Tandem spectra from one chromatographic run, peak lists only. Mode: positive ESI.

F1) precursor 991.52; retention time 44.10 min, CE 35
m/z | 相対強度
973.66 | 999
974.68 | 539
878.52 | 480
972.70 | 465
876.82 | 237
947.24 | 218
970.61 | 202
954.88 | 191
854.68 | 183
963.21 | 169
963.84 | 163
957.51 | 149
946.20 | 146
779.41 | 126
805.76 | 122
877.81 | 117
664.46 | 106
860.50 | 106

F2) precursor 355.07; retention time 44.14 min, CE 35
m/z | 相対強度
266.96 | 999
337.03 | 281
285.06 | 113
336.37 | 80
291.01 | 67
313.94 | 39
284.43 | 38
335.19 | 35
268.86 | 32
327.19 | 32
339.11 | 30
338.05 | 29
310.58 | 29
311.31 | 26
354.72 | 25
319.16 | 24
296.91 | 17
260.99 | 15

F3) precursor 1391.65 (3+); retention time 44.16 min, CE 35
m/z | 相対強度
1758.13 | 999
1373.68 | 600
1369.97 | 522
1294.99 | 414
1469.71 | 367
1904.34 | 363
1570.96 | 312
1685.94 | 303
1364.85 | 271
1342.54 | 205
1374.87 | 201
1332.37 | 194
1677.53 | 193
1375.85 | 187
1368.85 | 160
1431.75 | 152
1158.48 | 146
1231.91 | 141

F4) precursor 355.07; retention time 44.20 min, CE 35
m/z | 相対強度
267.05 | 999
337.14 | 266
336.51 | 143
284.97 | 122
311.09 | 51
291.03 | 50
314.00 | 37
327.10 | 37
339.23 | 34
335.08 | 31
309.13 | 29
338.14 | 28
318.65 | 25
310.36 | 23
355.00 | 23
313.08 | 20
260.83 | 20
292.27 | 15

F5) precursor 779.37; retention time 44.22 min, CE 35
m/z | 相対強度
761.47 | 999
762.39 | 962
760.60 | 852
664.69 | 795
666.39 | 410
743.16 | 354
551.30 | 305
751.45 | 273
758.76 | 245
734.11 | 230
480.34 | 221
437.18 | 189
732.79 | 185
719.94 | 183
534.06 | 181
744.26 | 162
646.67 | 125
694.12 | 124

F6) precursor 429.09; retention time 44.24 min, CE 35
m/z | 相対強度
341.00 | 999
411.15 | 721
410.50 | 406
412.04 | 130
401.22 | 125
393.08 | 85
409.26 | 83
358.32 | 79
335.17 | 76
383.03 | 72
384.23 | 69
385.05 | 64
371.00 | 60
315.11 | 60
429.25 | 51
334.50 | 48
357.23 | 46
369.95 | 41

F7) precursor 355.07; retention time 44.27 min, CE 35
m/z | 相対強度
266.98 | 999
337.05 | 278
285.00 | 144
336.31 | 103
291.16 | 52
339.12 | 41
354.78 | 41
311.03 | 40
314.02 | 30
338.09 | 25
268.78 | 23
335.20 | 22
308.99 | 21
326.83 | 20
326.12 | 18
318.93 | 17
299.13 | 14
260.87 | 14

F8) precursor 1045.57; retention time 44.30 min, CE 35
m/z | 相対強度
1027.57 | 999
1001.45 | 501
1026.56 | 273
1028.49 | 249
1008.90 | 214
1015.63 | 196
909.13 | 176
997.84 | 126
990.16 | 108
758.56 | 107
1024.32 | 102
914.31 | 100
1005.31 | 95
834.99 | 90
912.37 | 82
898.63 | 82
1016.70 | 79
845.88 | 76

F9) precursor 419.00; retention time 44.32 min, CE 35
m/z | 相対強度
401.11 | 999
400.33 | 414
324.95 | 163
375.04 | 101
418.90 | 92
383.05 | 91
403.10 | 78
330.00 | 72
361.06 | 66
399.01 | 65
373.13 | 64
377.83 | 64
331.11 | 60
391.06 | 58
305.14 | 43
359.12 | 41
402.14 | 40
374.07 | 37

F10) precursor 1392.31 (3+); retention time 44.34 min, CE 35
m/z | 相対強度
1361.91 | 999
1374.71 | 919
1373.65 | 916
1590.14 | 747
1903.74 | 669
1433.96 | 595
1429.30 | 544
1810.80 | 501
1295.29 | 485
1633.79 | 466
1357.76 | 426
1371.48 | 393
1989.26 | 367
1614.18 | 359
1741.02 | 353
1350.85 | 340
584.07 | 333
1251.92 | 320

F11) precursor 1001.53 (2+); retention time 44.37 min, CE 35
m/z | 相対強度
982.74 | 999
983.75 | 658
829.87 | 432
1045.65 | 280
981.91 | 233
957.63 | 199
956.75 | 186
887.10 | 179
944.24 | 175
932.49 | 170
955.90 | 166
979.77 | 158
1182.22 | 156
1300.59 | 141
1187.91 | 138
972.59 | 137
980.94 | 136
758.57 | 130

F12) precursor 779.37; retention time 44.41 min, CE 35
m/z | 相対強度
761.34 | 999
762.48 | 990
666.43 | 476
664.42 | 443
751.48 | 429
551.23 | 360
480.27 | 271
744.37 | 243
647.40 | 160
734.43 | 139
437.21 | 123
534.30 | 122
743.30 | 113
733.59 | 100
619.53 | 88
707.46 | 84
636.38 | 83
665.32 | 81

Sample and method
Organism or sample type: Homo sapiens
Acquired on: Thermo LTQ XL
Sample: material: sweat; treatment: exercise on treadmill; method: gel loaded with 175ug_Peptide; fraction: gel slice 13; chromatography: Reversed phase; Easy-Spray PepMap 50µm x 150µm, 100Å, 2µm
Title: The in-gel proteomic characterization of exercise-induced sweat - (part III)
